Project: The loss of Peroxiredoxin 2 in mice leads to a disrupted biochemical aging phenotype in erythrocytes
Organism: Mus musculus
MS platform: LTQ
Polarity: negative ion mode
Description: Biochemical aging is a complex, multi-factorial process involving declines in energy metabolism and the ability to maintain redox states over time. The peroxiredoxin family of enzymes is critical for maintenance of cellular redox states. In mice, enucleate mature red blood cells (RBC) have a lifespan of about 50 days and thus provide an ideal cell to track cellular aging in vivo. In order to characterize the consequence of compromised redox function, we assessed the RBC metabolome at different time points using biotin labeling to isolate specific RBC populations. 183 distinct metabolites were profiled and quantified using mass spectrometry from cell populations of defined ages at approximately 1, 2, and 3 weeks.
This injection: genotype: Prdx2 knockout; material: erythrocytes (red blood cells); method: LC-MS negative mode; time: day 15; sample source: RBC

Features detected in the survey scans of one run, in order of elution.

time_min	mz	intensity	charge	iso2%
5.01	583.4	1.4e3	-	-
5.01	362.3	1.3e3	-	-
5.01	542.0	9.4e2	-	-
5.01	346.3	9.1e2	-	-
5.02	327.2	8.3e3	-	-
5.02	174.4	2.9e3	-	-
5.02	534.7	1.2e3	-	-
5.02	266.4	7.8e3	-	-
5.02	265.5	3.3e3	-	-
5.02	504.1	2.9e3	1	-
5.02	300.9	2.5e3	-	-
5.02	263.5	1.4e3	-	-
5.02	443.0	1.1e3	-	-
5.02	518.1	1.1e3	-	-
5.03	464.1	1.1e3	-	-
5.03	336.0	9.2e2	-	-
5.04	142.3	2.8e3	-	-
5.04	418.5	2.2e3	-	-
5.04	468.0	1.8e3	-	-
5.04	351.2	1.7e3	-	-
5.04	575.4	1.1e3	-	-
5.04	437.0	1.1e3	-	-
5.05	526.2	3.1e3	1	-
5.05	252.5	2.5e3	-	-
5.05	649.1	1.8e3	-	-
5.05	248.3	1.5e3	-	-
5.05	490.5	1.1e3	-	-
5.05	872.8	1.1e3	-	-
5.05	644.4	9.9e2	-	-
5.05	344.7	2.8e3	-	-
5.05	491.2	2.2e3	-	-
5.05	481.1	1.6e3	-	-
5.05	260.5	1.5e3	-	-
5.05	758.4	1.2e3	-	-
5.05	490.0	9.7e2	-	-
5.06	298.4	9.4e3	-	-
5.06	359.1	3.5e3	-	-
5.06	395.9	1.9e3	-	-
5.06	304.0	1.6e3	-	-
5.06	384.4	1.4e3	-	-
5.06	323.2	1.2e3	-	-
5.06	396.8	1.2e3	-	-
5.06	461.3	1.1e3	-	-
5.06	432.7	1.0e3	-	-
5.06	525.1	1.0e3	-	-
5.06	667.4	9.7e2	-	-
5.07	221.2	6.5e3	-	-
5.07	428.4	4.5e3	1	-
5.07	510.1	3.8e3	-	-
5.07	210.1	3.4e3	-	-
5.07	358.4	2.5e3	-	-
5.07	286.3	1.9e3	-	-
5.07	444.7	1.9e3	-	-
5.07	445.4	1.5e3	-	-
5.07	425.7	1.5e3	-	-
5.07	370.3	1.1e3	-	-
5.07	545.6	1.0e3	-	-
5.07	824.5	1.0e3	-	-
5.07	862.3	9.1e2	-	-
5.07	485.7	9.1e2	-	-
5.08	311.2	1.3e4	-	-
5.08	105.9	1.1e4	-	-
5.08	267.2	8.7e3	-	-
5.08	239.0	6.8e3	-	-
5.08	312.4	5.9e3	-	-
5.08	268.3	4.4e3	-	-
5.08	446.9	3.4e3	-	-
5.08	360.7	3.2e3	-	-
5.08	510.8	3.1e3	-	-
5.08	403.1	2.2e3	-	-
5.08	416.0	1.5e3	-	-
5.08	395.1	1.4e3	-	-
5.08	550.5	1.3e3	-	-
5.08	422.1	9.2e2	-	-
5.08	438.3	9.2e2	-	-
5.08	648.1	4.1e3	-	-
5.08	203.1	3.0e3	-	-
5.08	325.4	3.0e3	-	-
5.08	387.2	2.0e3	-	-
5.08	373.5	1.9e3	-	-
5.08	423.1	1.5e3	-	-
5.08	457.4	1.4e3	-	-
5.08	453.3	1.4e3	-	-
5.08	576.3	1.3e3	-	-
5.08	544.2	1.2e3	-	-
5.08	454.3	1.2e3	-	-
5.09	266.4	9.7e3	-	-
5.09	348.2	2.2e3	-	-
5.09	506.7	1.9e3	-	-
5.09	216.2	1.3e3	-	-
5.09	698.4	1.2e3	-	-
5.09	684.5	1.1e3	-	-
5.09	663.1	9.9e2	-	-
5.10	273.9	1.3e4	-	-
5.10	327.3	1.0e4	-	-
5.10	230.0	4.8e3	-	-
5.10	231.1	2.8e3	-	-
5.10	754.3	1.9e3	-	-
5.10	208.2	1.8e3	-	-
5.10	723.4	1.6e3	-	-
5.10	240.2	1.6e3	-	-
5.10	404.3	1.5e3	-	-
5.10	558.0	1.5e3	-	-
5.10	372.1	1.3e3	-	-
5.10	676.9	9.6e2	-	-
5.11	206.3	1.2e4	-	-
5.11	377.0	7.8e3	-	-
5.11	336.0	5.7e3	-	-
5.11	348.6	5.3e3	-	-
5.11	207.2	3.9e3	-	-
5.11	445.2	3.0e3	-	-
5.11	374.0	2.0e3	-	-
5.11	822.7	1.1e3	-	-
5.11	677.3	1.1e3	-	-
5.11	552.3	1.1e3	-	-
5.11	335.2	1.2e4	-	-
5.11	337.2	6.1e3	-	-
5.11	215.2	3.7e3	-	-
5.11	418.0	3.7e3	-	-
5.11	524.9	3.1e3	-	-
5.11	344.3	3.0e3	-	-
5.11	234.1	1.5e3	-	-
5.11	750.1	1.2e3	-	-
5.11	477.3	1.1e3	-	-
5.11	454.0	1.1e3	-	-
5.11	929.4	1.0e3	-	-
5.12	524.5	4.0e3	-	-
5.12	495.3	1.3e3	-	-
5.12	735.4	1.1e3	-	-
5.12	603.4	1.0e3	-	-
5.12	560.5	9.2e2	-	-
5.12	513.1	9.1e2	-	-
5.12	569.7	9.1e2	-	-
5.13	819.3	1.4e3	-	-
5.13	478.4	1.2e3	-	-
5.13	958.2	1.2e3	-	-
5.13	466.3	1.0e3	-	-
5.13	273.2	5.1e3	-	-
5.13	357.1	5.1e3	-	-
5.13	358.2	3.0e3	-	-
5.13	861.1	2.0e3	-	-
5.13	540.3	1.7e3	-	-
5.13	399.7	1.6e3	-	-
5.13	604.3	1.5e3	-	-
5.13	931.5	1.2e3	-	-
5.13	442.4	1.1e3	-	-
5.13	760.2	1.0e3	-	-
5.13	458.5	1.0e3	-	-
5.14	263.2	1.0e4	-	-
5.14	292.3	5.8e3	-	-
5.14	389.5	4.3e3	-	-
5.14	712.4	2.4e3	-	-
5.14	417.4	2.3e3	-	-
5.14	386.8	2.2e3	-	-
5.14	540.8	1.1e3	-	-
5.14	782.4	1.0e3	-	-
5.14	496.6	9.1e2	-	-
5.15	389.2	5.9e3	-	-
5.15	160.2	3.2e3	-	-
5.15	873.2	2.2e3	-	-
5.15	154.2	2.0e3	-	-
5.15	434.3	1.8e3	-	-
5.15	502.2	1.7e3	-	-
5.15	459.3	1.6e3	-	-
5.15	659.0	1.2e3	-	-
5.15	516.4	1.1e3	-	-
5.15	599.4	1.1e3	-	-
5.16	501.3	1.4e3	-	-
5.16	481.2	1.2e3	-	-
5.16	528.4	1.2e3	-	-
5.16	959.7	1.1e3	-	-
5.16	875.0	9.7e2	-	-
5.16	144.4	6.0e3	-	-
5.16	364.1	5.5e3	-	-
5.16	356.4	5.0e3	-	-
5.16	370.9	3.6e3	-	-
5.16	406.8	2.7e3	-	-
5.16	426.2	2.4e3	-	-
5.16	502.6	1.8e3	-	-
5.16	836.1	1.3e3	-	-
5.16	885.0	9.5e2	-	-
5.17	424.3	3.5e3	-	-
5.17	404.0	2.5e3	-	-
5.17	412.3	2.4e3	-	-
5.17	660.0	2.4e3	-	-
5.17	560.2	2.4e3	-	-
5.17	156.2	2.3e3	-	-
5.17	419.4	1.6e3	-	-
5.17	555.5	1.5e3	-	-
5.18	291.2	1.2e4	-	-
5.18	265.3	1.0e4	-	-
5.18	377.5	9.0e3	-	-
5.18	379.3	4.4e3	-	-
5.18	728.3	3.1e3	-	-
5.18	443.3	2.7e3	-	-
5.18	932.0	1.6e3	-	-
5.18	489.7	1.5e3	-	-
5.18	888.6	1.2e3	-	-
5.18	437.1	1.1e3	-	-
5.18	501.6	1.1e3	-	-
